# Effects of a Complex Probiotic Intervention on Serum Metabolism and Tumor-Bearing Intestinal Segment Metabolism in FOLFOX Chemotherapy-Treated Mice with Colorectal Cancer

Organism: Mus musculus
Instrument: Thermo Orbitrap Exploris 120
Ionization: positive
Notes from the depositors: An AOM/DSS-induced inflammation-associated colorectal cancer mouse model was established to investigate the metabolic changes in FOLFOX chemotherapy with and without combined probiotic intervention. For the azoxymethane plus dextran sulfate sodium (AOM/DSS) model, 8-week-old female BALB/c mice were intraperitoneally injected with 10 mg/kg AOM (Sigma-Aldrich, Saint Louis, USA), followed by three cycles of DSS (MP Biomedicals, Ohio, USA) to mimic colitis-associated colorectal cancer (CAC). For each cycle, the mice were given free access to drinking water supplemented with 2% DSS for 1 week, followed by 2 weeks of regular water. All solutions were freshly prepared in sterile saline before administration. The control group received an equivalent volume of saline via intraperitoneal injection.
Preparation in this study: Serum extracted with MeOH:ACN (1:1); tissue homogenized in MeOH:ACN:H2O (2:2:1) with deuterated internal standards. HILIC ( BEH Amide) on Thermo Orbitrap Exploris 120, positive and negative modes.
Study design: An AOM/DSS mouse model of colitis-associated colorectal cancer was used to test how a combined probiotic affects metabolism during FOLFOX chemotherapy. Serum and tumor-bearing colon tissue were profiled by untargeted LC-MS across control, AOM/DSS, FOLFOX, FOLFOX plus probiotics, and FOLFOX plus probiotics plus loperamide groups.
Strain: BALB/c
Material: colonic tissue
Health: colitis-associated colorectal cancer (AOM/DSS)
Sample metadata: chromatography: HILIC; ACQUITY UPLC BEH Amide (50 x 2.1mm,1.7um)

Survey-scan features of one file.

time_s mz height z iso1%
277 524.958 1.5e6 - -
277 347.074 7.9e5 - -
277 125.000 6.7e5 - -
277 455.155 3.8e5 - -
277 1114.319 3.1e5 - -
277 882.601 2.4e5 - -
277 499.973 2.1e5 - -
277 382.075 2.0e5 - -
277 394.087 1.8e5 - -
277 992.549 1.8e5 2 132
277 466.085 1.6e5 - -
277 156.113 1.4e5 - -
278 185.071 2.0e6 - -
278 340.028 1.8e6 - -
278 222.029 1.7e6 - -
278 487.099 5.8e5 - -
278 596.983 5.1e5 - -
278 98.985 3.8e5 - -
278 427.107 3.7e5 - -
278 304.098 3.4e5 - -
278 556.820 3.0e5 - -
278 539.289 3.0e5 - -
278 1117.175 2.3e5 - -
278 423.991 2.0e5 - -
278 305.520 2.0e5 - -
278 385.059 1.6e5 - -
278 198.088 1.6e5 - -
278 439.965 1.5e5 - -
278 465.025 1.4e5 - -
279 286.087 2.0e6 1 10
279 326.014 7.8e5 - -
279 304.032 6.1e5 - -
279 882.491 4.5e5 - -
279 352.064 3.9e5 - -
279 389.120 3.8e5 - -
279 618.354 3.3e5 3 101
279 1114.606 3.0e5 - -
279 284.032 2.0e5 - -
279 202.977 1.9e5 - -
279 290.269 1.7e5 - -
279 417.974 1.5e5 - -
279 609.021 1.4e5 - -
279 507.072 1.4e5 - -
279 916.273 1.4e5 - -
279 388.160 1.4e5 - -
279 760.801 1.4e5 - -
279 342.016 9.3e5 - -
279 341.988 4.3e5 - -
279 366.053 3.3e5 - -
279 521.969 2.8e5 - -
279 204.147 2.7e5 - -
279 560.287 2.2e5 - -
279 992.677 2.0e5 - -
279 433.246 1.9e5 - -
279 428.037 1.9e5 - -
279 992.422 1.9e5 - -
279 1114.172 1.8e5 - -
279 882.378 1.7e5 - -
279 406.899 1.4e5 - -
280 184.010 3.6e5 - -
280 443.965 2.8e5 - -
280 583.306 2.7e5 - -
280 334.053 2.3e5 - -
280 341.028 2.2e5 - -
280 696.356 2.0e5 - -
280 696.556 1.7e5 - -
280 696.155 1.7e5 - -
280 142.035 1.5e5 - -
280 639.322 1.5e5 - -
280 184.122 1.5e5 - -
281 363.999 5.2e5 - -
281 184.099 2.8e5 - -
281 655.936 2.7e5 - -
281 656.078 2.6e5 - -
281 243.151 2.4e5 - -
281 557.321 2.1e5 - -
281 184.044 1.9e5 - -
281 158.128 1.7e5 - -
281 345.078 6.4e5 - -
281 486.254 2.5e5 - -
281 218.984 2.1e5 - -
281 433.580 1.5e5 - -
281 916.610 1.3e5 - -
282 375.224 4.7e5 - -
282 380.858 2.5e5 - -
282 418.005 1.6e5 - -
282 605.265 1.3e5 - -
283 437.261 1.5e6 2 45
283 425.207 6.7e5 3 52
283 442.747 2.4e5 2 84
283 337.143 1.4e5 - -
283 760.679 1.4e5 2 75
283 478.769 9.2e5 2 52
283 323.698 4.3e5 - -
283 212.164 2.0e5 - -
284 275.934 1.9e5 - -
284 357.934 1.8e5 - -
284 414.884 1.5e5 - -
284 550.332 1.4e5 - -
285 484.277 1.6e6 1 24
